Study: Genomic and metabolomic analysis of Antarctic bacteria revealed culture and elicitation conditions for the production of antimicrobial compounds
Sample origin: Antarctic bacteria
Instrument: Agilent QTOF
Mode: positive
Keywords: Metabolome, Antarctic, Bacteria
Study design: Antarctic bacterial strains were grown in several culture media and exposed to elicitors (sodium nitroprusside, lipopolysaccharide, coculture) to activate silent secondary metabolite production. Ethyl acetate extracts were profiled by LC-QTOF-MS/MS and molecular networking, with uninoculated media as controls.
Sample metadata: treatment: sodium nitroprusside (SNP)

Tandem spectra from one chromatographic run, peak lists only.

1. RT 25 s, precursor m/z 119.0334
53.025 15
54.020 18
59.058 18
64.999 100
67.016 27
76.998 31
77.026 29
92.009 70
93.011 16
94.026 24

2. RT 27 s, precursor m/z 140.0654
74.079 11
81.035 14
83.045 7
85.021 12
96.062 100
98.933 7
98.974 7
107.060 9
114.074 7
123.034 13

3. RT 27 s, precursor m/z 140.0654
52.984 25
56.034 31
71.051 17
71.994 17
95.032 19
95.053 18
96.061 100
99.007 22
107.056 29
109.068 17

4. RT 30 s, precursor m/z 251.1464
86.085 69
110.059 100
166.047 69
178.126 28
183.010 16
190.975 42
210.091 19
211.001 20
223.134 41
235.102 20

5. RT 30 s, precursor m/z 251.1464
110.060 100
128.007 7
152.040 7
166.047 13
178.123 16
190.974 7
205.130 10
233.112 6
234.037 12
236.115 8

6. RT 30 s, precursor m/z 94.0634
53.029 14
54.024 48
65.028 24
67.042 20
68.039 55
70.056 20
77.027 22
78.023 34
79.030 29
81.034 100

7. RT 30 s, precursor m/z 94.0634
51.013 40
52.007 13
52.023 35
53.029 9
54.025 100
55.033 32
66.012 30
68.040 15
77.002 29
79.028 18

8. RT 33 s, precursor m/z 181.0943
55.040 31
70.011 27
70.049 17
94.045 19
126.056 60
127.070 60
135.990 27
150.103 22
154.083 21
155.099 100

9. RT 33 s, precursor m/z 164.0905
70.051 47
83.049 42
83.943 57
121.042 41
136.057 100
137.947 39
139.066 53
146.040 49
148.098 30
149.093 46

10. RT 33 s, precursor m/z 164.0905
52.008 37
68.035 42
81.027 38
83.044 40
91.036 59
120.026 62
120.063 39
121.030 66
147.071 33
149.089 100

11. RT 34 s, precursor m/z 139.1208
52.986 37
70.047 45
73.022 38
81.026 40
85.022 36
86.077 80
94.043 36
96.061 100
113.089 74
114.089 32

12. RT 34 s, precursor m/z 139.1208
56.035 5
70.050 16
81.031 7
83.043 11
85.021 9
96.050 100
97.058 21
109.057 6
110.064 9
124.080 5

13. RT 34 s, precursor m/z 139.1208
54.018 36
55.027 13
56.034 35
68.032 33
70.049 12
81.027 100
95.041 40
96.050 99
109.057 79
123.076 21

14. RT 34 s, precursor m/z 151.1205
70.047 93
79.041 59
83.029 70
95.046 93
96.060 59
97.058 100
109.031 88
110.066 54
124.080 54
136.075 56

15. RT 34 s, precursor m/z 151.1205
54.018 72
66.018 35
68.034 36
82.036 29
95.041 55
96.046 36
98.051 32
109.056 31
110.063 100
124.090 28

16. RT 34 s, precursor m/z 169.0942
70.048 100
71.050 26
72.026 21
84.991 33
85.022 55
113.017 11
140.039 21
140.940 17
141.086 32
152.047 28

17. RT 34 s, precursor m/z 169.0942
54.019 9
54.970 14
55.039 13
68.028 13
70.050 100
71.051 13
72.026 37
109.059 23
138.016 16
155.042 13

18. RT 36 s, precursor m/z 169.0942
70.043 100
71.049 11
87.074 11
98.036 12
109.050 16
111.034 10
139.063 9
140.026 11
141.079 12
152.026 15

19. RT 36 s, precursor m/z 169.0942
56.031 25
65.019 22
68.028 11
70.044 100
70.973 23
72.022 36
81.032 11
84.987 11
109.052 23
138.009 13

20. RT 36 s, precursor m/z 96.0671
55.022 11
55.959 6
56.027 25
56.921 60
57.000 12
70.042 100
78.010 13
81.022 83
82.025 16
94.042 12

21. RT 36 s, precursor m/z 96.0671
53.019 22
54.014 14
55.021 14
56.031 14
56.923 30
68.028 40
70.041 39
80.027 46
81.022 100
82.028 34

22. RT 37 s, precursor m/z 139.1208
52.989 11
70.055 18
83.046 27
84.066 11
85.028 12
96.057 100
97.065 11
109.062 21
110.069 27
124.090 13

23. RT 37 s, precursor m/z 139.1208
53.026 24
54.022 24
56.037 45
58.983 22
70.053 55
81.033 73
95.050 60
96.057 56
109.062 100
123.077 35

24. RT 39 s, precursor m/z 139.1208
56.030 29
57.050 28
70.045 23
85.017 58
86.073 39
96.049 100
97.049 23
98.024 30
109.055 34
110.060 34

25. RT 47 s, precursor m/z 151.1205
54.017 19
55.037 17
65.020 23
67.037 20
68.030 32
77.019 31
95.042 26
109.056 100
110.064 36
123.072 14

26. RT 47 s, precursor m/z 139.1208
55.915 17
56.034 36
69.053 15
70.056 19
86.080 81
95.042 18
96.052 100
96.938 15
97.058 13
113.088 18

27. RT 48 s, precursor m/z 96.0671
53.021 10
54.018 41
55.026 10
55.037 17
56.033 10
57.973 6
68.032 17
70.047 42
77.019 7
81.026 100

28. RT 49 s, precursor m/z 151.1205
51.006 20
54.013 24
55.037 25
79.033 43
82.958 26
92.002 23
107.046 30
109.053 100
110.059 53
137.046 28

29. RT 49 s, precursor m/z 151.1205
51.004 63
52.008 42
67.033 89
70.045 88
80.029 54
95.035 100
109.054 98
110.058 59
123.069 86
135.069 51

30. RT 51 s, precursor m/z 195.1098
69.054 4
70.050 100
71.052 5
73.024 5
86.082 6
98.044 42
99.048 5
101.052 4
141.085 4
169.109 4
